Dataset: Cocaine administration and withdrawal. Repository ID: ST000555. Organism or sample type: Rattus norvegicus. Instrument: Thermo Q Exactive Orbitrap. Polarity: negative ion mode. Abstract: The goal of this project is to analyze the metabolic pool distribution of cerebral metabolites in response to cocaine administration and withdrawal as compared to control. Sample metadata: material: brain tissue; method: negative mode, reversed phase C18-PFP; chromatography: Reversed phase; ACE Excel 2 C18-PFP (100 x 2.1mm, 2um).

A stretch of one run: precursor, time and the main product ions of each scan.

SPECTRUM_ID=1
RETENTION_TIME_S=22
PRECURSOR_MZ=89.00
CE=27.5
88.87		1.00

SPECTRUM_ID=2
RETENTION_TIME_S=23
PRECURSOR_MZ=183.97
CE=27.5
88.96		0.58
100.89		0.15
123.01		0.25
125.14		0.17
139.20		1.00
140.05		0.17
144.14		0.07
153.13		0.11
165.05		0.38
166.54		0.12

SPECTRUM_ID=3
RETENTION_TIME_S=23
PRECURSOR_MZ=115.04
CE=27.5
70.98		0.02
96.99		0.02
115.04		1.00

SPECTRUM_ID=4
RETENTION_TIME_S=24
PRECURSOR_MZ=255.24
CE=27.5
136.97		0.03
211.00		0.14
225.18		0.04
231.98		0.03
232.97		0.04
236.16		0.23
236.92		1.00
237.95		0.03
246.40		0.04
254.86		0.08

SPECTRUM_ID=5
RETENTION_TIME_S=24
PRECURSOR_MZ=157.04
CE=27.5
95.12		0.02
98.95		0.02
110.95		0.01
112.94		0.07
116.85		0.01
127.91		0.01
129.16		0.01
138.93		0.05
157.08		1.00

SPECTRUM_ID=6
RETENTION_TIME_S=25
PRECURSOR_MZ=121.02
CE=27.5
77.02		0.06
120.92		1.00

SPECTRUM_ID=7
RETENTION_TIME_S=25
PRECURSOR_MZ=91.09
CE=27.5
59.00		0.05
70.96		0.04
74.30		0.02
88.88		0.03
91.04		1.00

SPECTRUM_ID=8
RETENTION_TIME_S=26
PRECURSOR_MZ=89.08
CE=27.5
88.89		1.00

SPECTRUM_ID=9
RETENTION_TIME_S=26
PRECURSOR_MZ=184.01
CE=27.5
56.98		0.11
83.04		0.11
88.96		0.70
108.88		0.09
124.17		0.09
125.07		0.21
139.05		1.00
164.87		0.51
166.29		0.08
167.19		0.31

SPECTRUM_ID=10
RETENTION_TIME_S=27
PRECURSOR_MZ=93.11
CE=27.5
92.94		1.00

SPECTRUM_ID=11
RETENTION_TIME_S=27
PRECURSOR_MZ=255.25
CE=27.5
210.12		0.03
211.09		0.06
227.21		0.02
234.01		0.03
236.87		1.00
238.02		0.07
238.99		0.04
245.89		0.07
246.87		0.08
255.12		0.24

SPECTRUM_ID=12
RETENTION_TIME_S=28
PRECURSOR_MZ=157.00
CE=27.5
59.09		0.01
94.96		0.01
101.02		0.01
110.97		0.03
112.18		0.02
113.06		0.03
116.88		0.02
129.21		0.02
139.05		0.03
157.14		1.00

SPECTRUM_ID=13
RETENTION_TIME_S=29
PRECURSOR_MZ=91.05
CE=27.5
59.01		0.04
70.97		0.06
88.93		0.05
90.94		1.00

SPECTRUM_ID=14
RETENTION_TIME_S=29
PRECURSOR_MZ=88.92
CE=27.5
88.85		1.00

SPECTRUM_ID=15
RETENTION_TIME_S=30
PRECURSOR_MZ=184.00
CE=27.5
68.89		0.15
88.99		0.66
103.05		0.06
109.21		0.11
139.03		1.00
141.03		0.12
152.99		0.06
154.92		0.07
165.04		0.87
166.29		0.10

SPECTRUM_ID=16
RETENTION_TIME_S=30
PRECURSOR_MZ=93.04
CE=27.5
91.05		0.01
92.88		1.00

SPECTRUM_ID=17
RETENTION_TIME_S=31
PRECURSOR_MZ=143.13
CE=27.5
86.89		0.01
97.75		0.01
98.86		0.08
99.97		0.01
102.03		0.02
124.09		0.01
125.09		0.07
143.11		1.00

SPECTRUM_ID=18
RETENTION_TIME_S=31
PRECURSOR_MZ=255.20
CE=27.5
126.90		0.07
147.09		0.08
170.05		0.08
210.93		0.20
232.00		0.09
236.05		0.22
236.93		0.87
238.10		0.20
241.41		0.11
255.20		1.00

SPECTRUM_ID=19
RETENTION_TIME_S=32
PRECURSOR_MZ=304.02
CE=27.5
112.86		0.06
146.06		0.15
156.99		0.48
242.06		0.10
285.95		1.00

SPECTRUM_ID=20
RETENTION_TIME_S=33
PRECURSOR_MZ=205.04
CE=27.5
124.89		1.00
142.82		0.02
159.91		0.02
160.97		0.05
186.96		0.69

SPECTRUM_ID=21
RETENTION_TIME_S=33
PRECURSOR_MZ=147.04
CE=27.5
128.94		1.00
146.93		0.05

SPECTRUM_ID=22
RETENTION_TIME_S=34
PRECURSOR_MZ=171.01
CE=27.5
78.87		1.00
126.98		0.18
153.05		0.04
171.06		0.07

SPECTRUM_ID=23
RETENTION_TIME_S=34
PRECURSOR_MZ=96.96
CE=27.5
79.04		0.01
96.99		1.00

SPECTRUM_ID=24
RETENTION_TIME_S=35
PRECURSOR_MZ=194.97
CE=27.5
97.00		0.04
177.00		1.00

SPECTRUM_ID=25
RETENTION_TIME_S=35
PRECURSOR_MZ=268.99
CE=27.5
170.91		1.00
250.98		0.03

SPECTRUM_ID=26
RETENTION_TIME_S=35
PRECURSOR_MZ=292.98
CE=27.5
195.03		1.00

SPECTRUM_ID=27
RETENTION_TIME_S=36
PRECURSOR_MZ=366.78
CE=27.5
269.00		1.00

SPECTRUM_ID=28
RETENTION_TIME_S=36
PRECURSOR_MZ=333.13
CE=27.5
152.89		1.00
153.95		0.03
241.05		0.59
241.94		0.04

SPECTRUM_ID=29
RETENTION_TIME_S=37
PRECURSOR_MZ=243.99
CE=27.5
96.87		0.32
145.96		1.00
180.73		0.03
181.82		0.32
198.67		0.03
199.64		0.22

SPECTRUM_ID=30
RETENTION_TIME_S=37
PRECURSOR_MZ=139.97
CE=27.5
78.84		1.00
139.88		0.58
